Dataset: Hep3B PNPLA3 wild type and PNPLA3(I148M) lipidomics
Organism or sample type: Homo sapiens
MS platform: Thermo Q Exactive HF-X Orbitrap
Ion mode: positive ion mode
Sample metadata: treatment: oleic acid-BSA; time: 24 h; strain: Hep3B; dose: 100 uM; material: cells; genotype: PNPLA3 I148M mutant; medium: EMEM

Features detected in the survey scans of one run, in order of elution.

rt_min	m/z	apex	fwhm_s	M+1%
13.09	1588.1293	1.3e6	5	77
13.09	774.5604	9.4e5	5	-
13.09	721.5468	8.3e5	9	-
13.11	659.5430	2.3e6	11	-
13.11	537.5351	1.5e6	79	40
13.11	754.4901	1.5e6	11	-
13.11	540.5345	1.3e6	7	-
13.11	703.5743	1.2e6	48	-
13.11	794.1050	1.2e6	19	-
13.11	1506.1382	8.2e5	17	-
13.12	786.7345	1.1e6	9	-
13.12	1596.1944	7.7e5	4	-
13.12	777.5669	7.2e5	8	-
13.14	653.5492	3.2e6	6	55
13.14	667.5287	2.4e6	9	45
13.14	1576.1416	1.7e6	12	79
13.14	578.5220	1.3e6	9	-
13.14	867.5932	1.2e6	8	-
13.14	1586.1205	1.1e6	6	-
13.14	1550.1282	1.0e6	11	101
13.14	1599.2116	7.9e5	7	-
13.14	858.5975	7.8e5	20	-
13.14	663.4949	7.6e5	4	-
13.15	733.6212	5.5e6	12	48
13.15	658.5399	4.0e6	11	-
13.15	750.5914	3.9e6	16	18
13.15	385.2732	9.3e5	10	-
13.15	1478.1138	7.9e5	10	-
13.15	302.7915	7.7e5	13	-
13.15	755.4813	5.9e5	11	-
13.17	787.6714	2.2e6	15	-
13.17	799.5442	1.3e6	23	-
13.17	679.4675	7.1e5	4	-
13.18	705.4847	2.1e6	11	-
13.18	828.5744	1.3e6	12	55
13.18	786.1798	8.3e5	8	-
13.18	815.5614	5.5e5	19	-
13.18	630.5530	5.2e5	8	-
13.20	689.5113	3.3e6	10	68
13.20	812.5427	2.7e6	25	48
13.20	866.5891	1.8e6	16	-
13.20	1475.1030	1.2e6	8	135
13.20	615.4867	6.4e5	9	-
13.21	339.2891	3.1e6	9	25
13.21	832.5827	1.9e6	21	-
13.21	1449.0864	1.3e6	8	90
13.21	551.6318	9.0e5	13	-
13.21	1549.1880	6.6e5	8	-
13.23	824.5563	3.3e6	22	55
13.23	815.6251	2.2e6	46	-
13.23	706.4885	1.3e6	8	51
13.23	732.5883	8.9e5	15	-
13.23	805.5780	5.9e5	46	-
13.24	794.6055	2.8e6	14	49
13.24	1526.1158	5.5e5	6	-
13.26	1335.8516	1.5e6	6	64
13.26	804.6208	1.0e6	22	-
13.26	876.5691	8.2e5	20	-
13.26	786.7815	6.3e5	4	-
13.26	850.5632	5.4e5	28	-
13.27	809.6495	2.5e6	17	45
13.27	780.1939	1.5e6	10	-
13.27	828.5066	7.1e5	13	-
13.27	1357.8322	6.7e5	4	-
13.27	1568.1603	5.4e5	8	-
13.29	1489.1021	1.1e6	6	58
13.29	566.5504	9.6e5	8	-
13.29	1353.8803	6.5e5	5	-
13.29	1519.1494	5.4e5	8	-
13.29	634.5398	5.4e5	6	-
13.29	585.4760	5.1e5	20	-
13.30	766.5352	4.0e6	10	50
13.30	752.5595	1.0e6	9	55
13.30	282.2790	8.9e5	17	-
13.30	786.9966	6.1e5	14	-
13.30	843.5935	5.7e5	13	-
13.31	830.6378	2.1e6	27	-
13.31	1148.7658	9.1e5	8	53
13.31	965.9121	5.3e5	19	-
13.33	1482.9036	2.0e6	6	70
13.33	760.5031	1.4e6	14	-
13.33	833.5866	1.2e6	22	-
13.33	840.5777	1.1e6	18	-
13.33	658.5951	7.1e5	25	-
13.34	796.0757	8.2e5	13	-
13.34	785.0861	8.0e5	13	-
13.34	571.4608	7.7e5	71	-
13.34	809.0831	7.0e5	17	-
13.36	660.5556	1.3e6	12	53
13.36	779.5657	9.7e5	12	-
13.38	631.5655	7.6e6	7	46
13.38	891.5948	2.2e6	7	63
13.38	831.6404	1.1e6	22	-
13.38	799.5981	9.1e5	31	-
13.38	913.5773	8.1e5	5	79
13.38	841.5805	7.1e5	20	-
13.39	908.6215	6.5e6	6	47
13.39	754.6161	1.7e6	53	-
13.39	759.6367	1.6e6	14	-
13.39	771.6354	1.1e6	13	60
13.39	944.5579	6.8e5	18	-
13.39	802.5754	6.7e5	11	-
13.39	645.4972	5.5e5	11	-
13.39	768.5892	5.2e5	6	-
13.40	1279.8241	3.2e6	6	67
13.40	1028.9190	1.1e6	15	56
13.40	666.6584	9.5e5	24	-
13.40	829.6785	9.4e5	12	55
13.40	825.6179	6.1e5	17	-
13.42	756.5528	6.5e6	9	53
13.42	818.6059	6.5e6	16	65
13.42	798.5412	2.4e6	22	-
13.42	745.6568	2.0e6	13	-
13.42	214.3635	7.8e5	10	-
13.43	834.5977	4.6e6	38	59
13.43	1005.8557	1.4e6	20	-
13.43	760.6478	1.2e6	6	-
13.43	729.6594	1.1e6	19	44
13.45	745.6215	4.1e6	17	47
13.45	719.6496	7.0e5	17	-
13.47	1106.7549	1.4e6	9	73
13.48	558.5092	1.3e6	6	54
13.48	579.4381	1.0e6	6	24
13.48	1375.0744	8.4e5	20	-
13.48	1309.8358	7.3e5	7	77
13.48	523.4719	6.5e5	5	-
13.50	563.4643	3.1e6	6	47
13.50	1349.0583	1.2e6	6	76
13.50	1103.9400	8.9e5	5	79
13.50	850.6308	7.4e5	10	-
13.51	806.5685	3.1e6	7	41
13.51	1129.9555	2.8e6	6	72
13.51	848.6165	6.9e5	14	-
13.51	703.6542	6.1e5	29	-
13.54	1155.9708	6.7e6	6	84
13.54	605.4538	5.9e6	6	39
13.54	549.4873	3.8e6	8	41
13.54	285.2422	3.0e6	7	16
13.54	1376.0769	6.9e5	19	-
13.54	1151.0143	6.8e5	5	90
13.56	706.5379	2.8e6	12	50
13.56	1205.9864	1.3e6	7	60
13.56	846.5999	6.6e5	8	67
13.56	1171.9455	5.9e5	6	97
13.57	1080.7397	2.3e6	6	67
13.57	688.5507	1.2e6	5	50
13.59	639.4955	7.0e6	10	47
13.59	655.4695	2.5e6	8	41
13.60	820.5835	7.4e6	7	66
13.60	634.5401	6.9e6	10	44
13.60	1232.0022	2.5e6	11	93
13.60	1282.0174	9.3e5	5	-
13.62	676.5266	1.3e6	7	33
13.62	1534.1754	7.2e5	11	51
13.62	1439.1054	6.5e5	7	-
13.62	797.6202	6.1e5	16	-
13.63	361.2734	1.8e6	9	32
13.63	780.5503	1.3e6	13	40
13.63	625.5191	1.3e6	6	48
13.63	780.9410	8.5e5	19	-
13.63	934.6372	8.4e5	4	-
13.63	287.2366	7.8e5	7	-
13.63	655.5654	7.4e5	8	58
13.65	617.5498	1.3e6	6	42
13.65	1308.0341	1.3e6	6	98
13.65	818.5678	9.7e5	7	51
13.65	1564.1308	8.8e5	5	-
13.65	768.3358	8.0e5	14	-
13.65	1529.1361	7.9e5	6	-
13.65	1518.1478	7.1e5	12	95
13.65	1425.0897	5.3e5	7	103
13.66	702.5426	7.3e6	9	39
13.66	643.5292	5.6e6	8	52
13.66	1258.0180	3.3e6	7	81
13.66	797.6545	2.6e6	13	55
13.66	524.5398	2.3e6	6	-
13.66	860.6134	1.9e6	11	36
13.66	754.5354	1.8e6	11	48
13.66	664.4570	1.4e6	68	-
13.66	1557.1677	9.3e5	10	51
13.66	841.6416	8.8e5	18	-
13.66	1466.9100	8.5e5	6	94
13.66	653.5500	8.5e5	6	-
13.66	1566.1433	8.0e5	8	82
13.66	1570.1748	7.0e5	7	-
13.66	764.3549	6.3e5	5	-
13.66	1413.0897	5.8e5	6	-
13.68	591.5341	3.0e6	8	43
13.68	1540.1313	1.9e6	6	125
13.68	1544.1636	1.3e6	9	107
13.68	1483.9338	1.2e6	6	69
13.68	1502.1163	1.2e6	7	86
13.68	1149.7979	1.0e6	7	59
13.68	740.5562	8.9e5	15	-
13.68	1506.1461	6.4e5	8	-
13.68	776.8601	6.2e5	6	-
13.68	1389.0899	6.0e5	15	-
13.69	629.5500	7.2e6	8	49
13.69	792.5505	5.7e6	9	48
13.69	1132.7713	4.5e6	6	70
13.69	1528.1324	9.3e5	7	-
13.69	822.6355	7.8e5	16	-
13.69	1154.7522	5.6e5	7	90
13.71	1556.1611	9.5e5	10	-
13.71	723.5105	7.8e5	46	-
13.71	1363.0741	7.2e5	11	83
13.71	1565.1342	6.9e5	8	-
13.71	1571.1826	6.7e5	13	-
13.72	840.6377	4.1e6	18	-
13.72	313.2734	2.6e6	19	25
13.72	1155.9705	2.5e6	5	68
13.72	766.5721	9.6e5	20	71
13.74	666.6379	2.1e6	5	36
13.74	1390.0940	6.0e5	11	-
13.75	1181.9863	5.4e6	8	79
13.75	728.5586	3.9e6	11	45
13.75	707.5006	3.1e6	7	49
13.75	669.5453	2.9e6	7	40
13.75	387.2891	1.0e6	7	-
13.75	1177.0310	8.6e5	5	55
13.75	1197.9588	5.2e5	7	85
13.77	680.4798	1.2e6	72	-
13.78	868.6068	1.2e6	17	51
13.78	214.3624	1.0e6	13	-
13.78	1284.0349	9.5e5	7	100
13.78	672.5252	8.8e5	46	-
13.78	846.6371	5.5e5	29	-
13.78	830.5923	5.2e5	15	-
13.80	311.2577	7.8e6	12	20
13.80	575.5029	7.8e6	6	41
13.80	1263.8297	3.3e6	6	71
13.80	663.4532	2.5e6	74	-
13.80	1203.0474	1.5e6	5	98
13.80	593.5133	1.0e6	12	46
13.80	804.5752	9.9e5	26	-
13.80	1223.9767	9.9e5	8	88
13.81	712.5879	1.2e6	6	61
13.81	1280.8556	6.0e5	5	73
13.82	659.5129	7.8e5	40	-
13.82	468.3893	7.6e5	50	-
13.82	717.5446	6.6e5	6	-
13.84	794.6052	6.7e6	16	49
13.84	771.6395	8.9e5	19	56
13.86	820.6214	5.3e6	27	-
13.86	774.5343	9.8e5	17	-
13.86	886.6289	7.8e5	13	-
13.86	887.6331	7.3e5	6	-
13.86	717.6127	6.2e5	35	-
13.87	890.6367	1.2e6	7	59
13.87	496.4204	9.5e5	78	-
13.89	550.5542	1.2e6	6	47
13.89	970.7184	8.1e5	8	53
13.89	713.6553	5.4e5	65	-
13.89	641.5489	5.4e5	5	-
13.90	821.6249	2.8e6	25	-
13.90	1106.7554	1.6e6	7	69
13.90	842.5919	1.2e6	14	50
13.90	1001.9049	7.2e5	64	-
13.90	527.4346	6.0e5	69	-
13.92	1181.0387	2.2e6	6	72
13.92	722.5958	1.7e6	26	-
13.92	1154.0762	6.8e5	4	72
13.92	1123.7818	5.3e5	6	59
13.93	778.5746	3.1e6	8	44
13.93	703.6257	2.7e6	68	-
13.93	610.5861	1.9e6	7	49
13.93	313.2735	1.3e6	8	-
13.93	657.5927	1.2e6	71	-
13.93	604.5061	9.6e5	7	47
13.93	530.5292	8.0e5	6	26
13.93	264.2685	6.1e5	6	-
13.95	1207.0549	2.0e6	5	66
13.95	438.3787	8.4e5	37	-
13.96	686.6268	4.6e6	74	-
13.96	1234.0179	2.2e6	6	85
13.96	665.6550	2.1e6	70	47
13.96	644.4939	9.2e5	78	-
13.98	339.2892	4.1e6	7	26
13.98	337.2734	4.1e6	7	19
13.99	1260.0341	3.6e6	5	95
13.99	601.5186	3.1e6	7	54
13.99	663.5666	7.9e5	8	-
14.01	274.2738	2.1e6	56	-
14.01	665.5980	2.0e6	69	-
14.01	619.5297	1.5e6	7	50
14.01	1052.6917	1.5e6	7	61
14.01	826.6308	1.3e6	27	-
14.01	313.3210	8.4e5	34	29
14.01	384.3257	5.4e5	46	-
14.02	748.6131	3.5e6	24	17
14.02	683.6082	2.1e6	68	-
14.02	352.2456	6.9e5	24	-
14.02	246.2426	5.7e5	30	-
14.04	723.6015	3.4e6	27	-
14.04	1237.8148	1.8e6	6	70
14.04	707.6053	1.6e6	29	50
14.04	338.3414	6.0e5	55	29
14.04	730.6819	5.4e5	27	-
14.05	1027.9123	1.3e6	26	82
14.05	1011.9060	1.0e6	17	89
14.05	704.6302	6.7e5	58	-
14.07	822.5981	4.6e6	8	53
14.07	729.6608	2.0e6	26	36
14.07	725.6874	6.2e5	26	43
14.08	745.6553	3.6e6	25	43
14.08	724.6048	1.7e6	27	27
14.08	668.6167	9.6e5	61	-
14.08	271.1514	7.4e5	28	-
14.12	773.6239	1.7e6	19	-
14.12	665.5115	1.1e6	6	38
14.13	818.5664	2.3e6	7	50
14.13	691.5270	2.2e6	10	-
14.13	655.5656	1.4e6	7	43
14.13	687.6306	1.3e6	61	-
14.13	666.6014	9.8e5	41	-
14.15	768.5877	2.2e6	26	46
14.15	641.5977	1.1e6	9	55
14.15	640.5628	1.1e6	6	34
14.15	742.5721	9.1e5	26	-
14.15	658.6246	7.9e5	8	63
14.15	618.5817	6.4e5	6	49
14.16	772.6207	3.7e6	20	-
14.16	683.6567	8.2e5	44	-
14.16	868.5819	6.8e5	6	59
14.16	600.5712	6.4e5	7	40
14.16	290.2687	5.3e5	60	-
14.18	712.5870	3.0e6	6	42
14.18	717.5423	2.2e6	6	61
14.18	707.4972	1.3e6	12	60
14.18	692.5292	1.2e6	10	33
14.18	733.5163	1.2e6	5	44
14.18	827.6335	8.1e5	19	-
14.18	369.3512	6.7e5	10	31
14.19	792.5509	2.7e6	7	47
14.19	629.5500	2.5e6	7	44
14.19	686.5733	2.5e6	10	51
14.19	888.6466	2.0e6	13	69
14.19	910.6349	9.2e5	6	50
14.19	860.6145	8.9e5	13	68
14.19	633.5807	7.7e5	5	50
14.19	868.1999	6.9e5	6	-
14.19	1540.1303	5.3e5	5	78
14.21	1120.7704	1.2e6	7	74
14.21	732.5892	1.0e6	27	38
14.21	1353.8615	8.6e5	7	79
14.21	866.2009	6.1e5	8	69
14.22	1558.1730	8.3e5	16	129
14.22	716.5524	7.0e5	67	-
14.22	1137.7956	5.3e5	4	-
14.24	796.6208	6.4e6	12	44
14.25	807.6338	3.5e6	8	55
14.25	890.6624	2.9e6	12	50
14.25	832.6548	2.6e6	10	-
14.25	758.6060	1.4e6	11	-
14.25	614.5482	1.4e6	8	33
14.25	807.5915	6.5e5	7	-
14.25	829.5764	5.2e5	4	-
14.27	822.6369	3.3e6	13	43
14.27	848.6111	3.0e6	14	46
14.27	636.5553	2.7e6	11	41
14.27	592.5658	2.4e6	6	44
14.27	574.5553	1.8e6	6	49
14.27	660.5563	1.0e6	5	-
14.27	1429.1183	7.7e5	9	97
14.28	826.5717	6.3e6	10	48
14.28	789.5330	2.4e6	6	-
14.28	781.6198	1.9e6	11	41
14.28	788.4800	1.0e6	5	-
14.28	863.6350	9.4e5	5	-
14.28	862.6294	9.4e5	9	-
14.28	1152.8001	8.7e5	5	61
14.28	789.0108	8.7e5	6	-
14.30	1398.1478	2.7e6	5	91
14.30	878.5862	2.0e6	7	46
14.30	799.6033	1.3e6	7	101
14.30	1599.2078	1.0e6	5	-
14.30	811.1000	9.8e5	12	-
14.30	946.5717	9.6e5	8	59
14.30	872.5667	9.0e5	10	-
14.30	1548.1891	7.2e5	6	-
14.30	557.4451	6.0e5	6	-
14.31	610.5402	2.8e6	7	31
14.31	1550.2051	2.0e6	12	-
14.31	788.2029	8.8e5	14	-
14.31	808.0895	7.8e5	6	-
14.32	605.5828	3.4e6	7	29
14.32	820.5843	3.1e6	7	66
14.32	570.5459	1.2e6	5	-
14.32	800.5546	9.1e5	12	-
14.32	1552.2143	8.0e5	12	-
14.34	788.7000	5.7e6	19	52
14.34	1576.2243	5.4e6	15	89
14.34	785.5891	3.9e6	11	-
14.34	299.2578	1.1e6	6	-
14.34	346.3329	1.1e6	4	-
14.34	1598.2054	1.1e6	7	-
14.34	1424.1596	1.0e6	4	94
14.34	1610.2009	8.3e5	6	152
14.34	742.5345	7.8e5	5	-
14.34	363.2887	6.0e5	8	-
